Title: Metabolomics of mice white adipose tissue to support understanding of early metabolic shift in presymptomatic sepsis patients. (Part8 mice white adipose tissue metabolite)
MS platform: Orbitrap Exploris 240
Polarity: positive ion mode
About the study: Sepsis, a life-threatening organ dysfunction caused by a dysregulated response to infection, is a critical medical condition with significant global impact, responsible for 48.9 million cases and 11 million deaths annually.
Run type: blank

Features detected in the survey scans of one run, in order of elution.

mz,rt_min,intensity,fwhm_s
199.108,5.85,2.4e4,4
165.112,5.86,7.1e4,6
181.072,5.86,4.6e4,4
284.134,5.86,4.1e4,3
202.107,5.86,3.0e4,27
281.912,5.88,5.5e4,80
467.801,5.88,5.0e4,32
167.972,5.88,2.4e4,32
252.109,5.89,1.8e5,5
312.181,5.89,3.6e4,3
269.159,5.92,3.8e5,4
235.118,5.92,4.4e4,6
291.141,5.92,3.8e4,3
207.123,5.92,3.8e4,5
209.128,5.92,3.1e4,6
270.155,5.93,1.4e5,4
142.086,5.93,4.6e4,65
422.804,5.93,3.4e4,61
499.828,5.93,3.3e4,33
294.920,5.93,3.0e4,59
159.102,5.94,3.6e5,4
258.170,5.94,2.0e5,3
71.049,5.94,7.0e4,4
194.139,5.94,3.8e4,3
95.060,5.95,1.6e5,6
344.228,5.96,3.6e5,3
199.108,5.98,7.1e4,4
183.149,5.99,1.7e5,3
165.112,5.99,1.4e5,4
103.075,5.99,6.7e4,5
132.066,5.99,2.8e4,54
97.040,6.00,3.4e4,60
256.175,6.01,4.4e5,4
133.086,6.01,3.4e5,4
177.112,6.01,9.8e4,4
261.131,6.01,9.6e4,3
186.112,6.01,6.9e4,5
168.102,6.01,4.5e4,6
195.113,6.02,5.0e4,4
188.164,6.02,2.7e4,3
